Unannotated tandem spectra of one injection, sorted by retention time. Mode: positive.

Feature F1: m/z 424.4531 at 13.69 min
| m/z | rel. int. |
|---|---|
| 80.947 | 21 |
| 90.056 | 17 |
| 138.905 | 17 |
| 172.164 | 14 |
| 200.202 | 55 |
| 218.931 | 18 |
| 228.234 | 13 |
| 243.253 | 12 |
| 253.056 | 15 |
| 256.264 | 34 |
| 258.885 | 15 |
| 270.317 | 13 |
| 366.672 | 13 |
| 424.452 | 999 |

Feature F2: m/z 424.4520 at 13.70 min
| m/z | rel. int. |
|---|---|
| 113.001 | 8 |
| 141.173 | 9 |
| 200.197 | 30 |
| 201.201 | 9 |
| 218.926 | 8 |
| 239.093 | 8 |
| 247.250 | 9 |
| 256.252 | 8 |
| 258.887 | 17 |
| 308.947 | 8 |
| 341.010 | 8 |
| 379.294 | 9 |
| 422.166 | 15 |
| 424.452 | 999 |

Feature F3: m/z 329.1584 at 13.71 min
| m/z | rel. int. |
|---|---|
| 90.978 | 184 |
| 158.964 | 113 |
| 185.075 | 84 |
| 200.032 | 116 |
| 204.972 | 84 |
| 222.972 | 116 |
| 228.893 | 97 |
| 230.889 | 93 |
| 263.893 | 338 |
| 264.892 | 93 |
| 280.902 | 90 |
| 281.913 | 139 |
| 283.157 | 97 |
| 329.160 | 999 |

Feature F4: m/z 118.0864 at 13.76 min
| m/z | rel. int. |
|---|---|
| 101.060 | 64 |
| 115.047 | 73 |
| 118.085 | 999 |

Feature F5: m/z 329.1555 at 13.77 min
| m/z | rel. int. |
|---|---|
| 80.947 | 111 |
| 90.977 | 214 |
| 191.908 | 88 |
| 230.888 | 136 |
| 253.920 | 86 |
| 261.895 | 78 |
| 281.878 | 78 |
| 282.814 | 83 |
| 286.899 | 78 |
| 288.908 | 86 |
| 327.162 | 81 |
| 327.213 | 96 |
| 327.244 | 75 |
| 329.159 | 999 |

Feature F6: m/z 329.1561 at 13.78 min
| m/z | rel. int. |
|---|---|
| 80.950 | 82 |
| 116.965 | 75 |
| 158.968 | 144 |
| 159.976 | 130 |
| 230.869 | 68 |
| 240.865 | 82 |
| 259.208 | 92 |
| 263.887 | 198 |
| 282.829 | 79 |
| 283.154 | 171 |
| 285.782 | 89 |
| 285.916 | 110 |
| 286.912 | 150 |
| 329.156 | 999 |

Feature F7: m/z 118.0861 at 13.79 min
| m/z | rel. int. |
|---|---|
| 76.936 | 50 |
| 118.086 | 999 |

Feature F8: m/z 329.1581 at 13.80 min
| m/z | rel. int. |
|---|---|
| 80.948 | 125 |
| 156.107 | 101 |
| 158.961 | 286 |
| 163.002 | 85 |
| 237.901 | 97 |
| 239.919 | 125 |
| 240.875 | 101 |
| 253.905 | 105 |
| 262.895 | 153 |
| 263.885 | 169 |
| 269.106 | 89 |
| 281.970 | 101 |
| 327.224 | 262 |
| 329.159 | 999 |

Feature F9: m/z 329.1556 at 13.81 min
| m/z | rel. int. |
|---|---|
| 90.977 | 999 |
| 158.966 | 879 |
| 162.908 | 290 |
| 162.999 | 350 |
| 209.017 | 250 |
| 212.878 | 250 |
| 235.897 | 350 |
| 245.888 | 480 |
| 246.885 | 250 |
| 255.083 | 250 |
| 257.900 | 280 |
| 263.890 | 300 |
| 282.828 | 340 |
| 316.670 | 260 |

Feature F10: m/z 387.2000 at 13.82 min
| m/z | rel. int. |
|---|---|
| 74.938 | 37 |
| 140.905 | 34 |
| 174.054 | 49 |
| 216.919 | 49 |
| 269.010 | 48 |
| 295.186 | 43 |
| 325.181 | 34 |
| 341.194 | 94 |
| 348.878 | 41 |
| 349.269 | 48 |
| 352.004 | 35 |
| 385.258 | 262 |
| 385.299 | 109 |
| 387.199 | 999 |

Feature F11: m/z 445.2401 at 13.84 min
| m/z | rel. int. |
|---|---|
| 80.946 | 62 |
| 123.861 | 64 |
| 176.991 | 60 |
| 208.886 | 45 |
| 215.973 | 58 |
| 285.155 | 49 |
| 306.901 | 70 |
| 350.937 | 56 |
| 382.916 | 54 |
| 399.233 | 132 |
| 442.981 | 51 |
| 443.182 | 62 |
| 443.333 | 402 |
| 445.242 | 999 |

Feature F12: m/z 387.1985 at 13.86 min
| m/z | rel. int. |
|---|---|
| 80.934 | 68 |
| 80.951 | 41 |
| 237.131 | 66 |
| 248.927 | 45 |
| 272.985 | 53 |
| 284.164 | 78 |
| 301.113 | 86 |
| 339.997 | 43 |
| 342.299 | 45 |
| 344.972 | 43 |
| 384.950 | 45 |
| 385.217 | 86 |
| 385.260 | 506 |
| 387.197 | 999 |

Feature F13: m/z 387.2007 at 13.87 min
| m/z | rel. int. |
|---|---|
| 80.947 | 140 |
| 116.970 | 49 |
| 133.067 | 45 |
| 206.892 | 47 |
| 216.924 | 160 |
| 218.920 | 133 |
| 321.110 | 47 |
| 321.220 | 37 |
| 339.359 | 66 |
| 341.188 | 92 |
| 344.083 | 55 |
| 385.190 | 49 |
| 385.253 | 574 |
| 387.196 | 999 |

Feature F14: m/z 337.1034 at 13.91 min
| m/z | rel. int. |
|---|---|
| 80.946 | 48 |
| 174.988 | 88 |
| 190.902 | 154 |
| 208.908 | 101 |
| 210.889 | 84 |
| 263.089 | 84 |
| 280.145 | 84 |
| 319.148 | 48 |
| 334.905 | 101 |
| 335.146 | 79 |
| 335.227 | 150 |
| 337.104 | 999 |

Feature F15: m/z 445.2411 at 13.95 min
| m/z | rel. int. |
|---|---|
| 133.095 | 67 |
| 206.901 | 84 |
| 260.824 | 61 |
| 276.810 | 82 |
| 278.919 | 61 |
| 385.183 | 82 |
| 399.229 | 84 |
| 400.238 | 67 |
| 401.814 | 67 |
| 404.976 | 99 |
| 443.302 | 128 |
| 443.336 | 229 |
| 443.388 | 67 |
| 445.241 | 999 |

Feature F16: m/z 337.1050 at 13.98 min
| m/z | rel. int. |
|---|---|
| 109.025 | 106 |
| 141.163 | 65 |
| 182.990 | 114 |
| 190.901 | 68 |
| 216.926 | 72 |
| 221.111 | 87 |
| 259.205 | 65 |
| 268.976 | 84 |
| 269.137 | 91 |
| 278.833 | 72 |
| 329.987 | 133 |
| 335.172 | 156 |
| 335.234 | 156 |
| 337.107 | 999 |

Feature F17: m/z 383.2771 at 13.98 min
| m/z | rel. int. |
|---|---|
| 80.950 | 60 |
| 115.962 | 75 |
| 150.133 | 81 |
| 156.136 | 60 |
| 177.015 | 132 |
| 199.022 | 60 |
| 199.150 | 122 |
| 216.924 | 244 |
| 281.178 | 63 |
| 285.808 | 88 |
| 361.839 | 106 |
| 381.116 | 66 |
| 381.254 | 138 |
| 383.279 | 999 |

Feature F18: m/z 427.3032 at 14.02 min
| m/z | rel. int. |
|---|---|
| 80.946 | 66 |
| 90.977 | 102 |
| 163.112 | 73 |
| 190.902 | 127 |
| 288.826 | 50 |
| 359.989 | 48 |
| 386.259 | 54 |
| 386.997 | 70 |
| 410.340 | 54 |
| 423.148 | 57 |
| 424.425 | 86 |
| 424.459 | 136 |
| 425.281 | 139 |
| 427.303 | 999 |

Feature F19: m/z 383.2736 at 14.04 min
| m/z | rel. int. |
|---|---|
| 80.948 | 149 |
| 87.044 | 94 |
| 192.904 | 80 |
| 194.106 | 76 |
| 196.860 | 65 |
| 216.921 | 174 |
| 317.112 | 94 |
| 340.363 | 80 |
| 365.218 | 51 |
| 381.279 | 58 |
| 383.275 | 999 |

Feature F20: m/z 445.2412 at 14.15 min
| m/z | rel. int. |
|---|---|
| 80.949 | 155 |
| 141.055 | 76 |
| 149.001 | 50 |
| 206.898 | 133 |
| 216.914 | 48 |
| 255.112 | 50 |
| 277.011 | 57 |
| 358.996 | 68 |
| 399.235 | 151 |
| 400.238 | 66 |
| 427.290 | 55 |
| 443.339 | 244 |
| 443.475 | 60 |
| 445.241 | 999 |

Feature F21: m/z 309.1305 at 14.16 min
| m/z | rel. int. |
|---|---|
| 80.950 | 140 |
| 82.946 | 84 |
| 90.977 | 193 |
| 117.964 | 108 |
| 138.903 | 84 |
| 140.901 | 193 |
| 172.980 | 136 |
| 176.985 | 80 |
| 193.050 | 108 |
| 196.981 | 104 |
| 238.106 | 116 |
| 268.251 | 100 |
| 307.200 | 173 |
| 309.130 | 999 |

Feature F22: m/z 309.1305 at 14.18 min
| m/z | rel. int. |
|---|---|
| 80.949 | 145 |
| 82.946 | 286 |
| 90.976 | 106 |
| 111.940 | 113 |
| 123.037 | 71 |
| 140.903 | 78 |
| 158.962 | 85 |
| 174.908 | 85 |
| 185.882 | 78 |
| 190.812 | 124 |
| 252.996 | 74 |
| 291.266 | 127 |
| 307.245 | 88 |
| 309.130 | 999 |

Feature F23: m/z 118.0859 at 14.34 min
| m/z | rel. int. |
|---|---|
| 94.942 | 98 |
| 118.084 | 999 |

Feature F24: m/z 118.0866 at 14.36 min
| m/z | rel. int. |
|---|---|
| 116.977 | 104 |
| 117.072 | 90 |
| 117.962 | 75 |
| 118.086 | 999 |
| 118.122 | 54 |

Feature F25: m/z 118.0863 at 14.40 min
| m/z | rel. int. |
|---|---|
| 116.973 | 173 |
| 117.959 | 227 |
| 117.975 | 192 |
| 118.086 | 999 |

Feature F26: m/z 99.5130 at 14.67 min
| m/z | rel. int. |
|---|---|
| 74.938 | 21 |
| 79.001 | 89 |
| 88.005 | 354 |
| 91.934 | 24 |
| 92.948 | 75 |
| 96.009 | 37 |
| 97.010 | 999 |
| 98.006 | 228 |

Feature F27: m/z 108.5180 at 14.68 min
| m/z | rel. int. |
|---|---|
| 87.004 | 794 |
| 88.004 | 311 |
| 90.002 | 106 |
| 96.011 | 590 |
| 97.010 | 585 |
| 97.949 | 119 |
| 97.992 | 160 |
| 98.013 | 999 |
| 98.047 | 106 |
| 100.015 | 295 |
| 101.011 | 127 |
| 105.016 | 209 |
| 106.014 | 438 |
| 107.014 | 356 |

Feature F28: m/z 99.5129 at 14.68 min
| m/z | rel. int. |
|---|---|
| 79.000 | 62 |
| 83.998 | 28 |
| 88.004 | 375 |
| 89.004 | 80 |
| 97.010 | 999 |
| 98.008 | 149 |

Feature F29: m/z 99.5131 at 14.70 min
| m/z | rel. int. |
|---|---|
| 79.001 | 57 |
| 87.004 | 215 |
| 88.005 | 329 |
| 89.004 | 71 |
| 93.002 | 21 |
| 96.012 | 53 |
| 97.010 | 999 |
| 98.008 | 155 |

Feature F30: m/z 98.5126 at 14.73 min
| m/z | rel. int. |
|---|---|
| 83.999 | 75 |
| 87.005 | 803 |
| 88.003 | 139 |
| 90.946 | 107 |
| 94.933 | 62 |
| 95.916 | 94 |
| 95.972 | 126 |
| 96.010 | 999 |
| 97.009 | 463 |

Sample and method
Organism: Mus musculus
MS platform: Bruker impact HD (Q-TOF)
Preparation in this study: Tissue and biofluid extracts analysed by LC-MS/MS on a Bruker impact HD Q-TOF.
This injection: treatment: poly(I:C) (maternal immune stimulation); time: embryonic day 17.5
Dataset: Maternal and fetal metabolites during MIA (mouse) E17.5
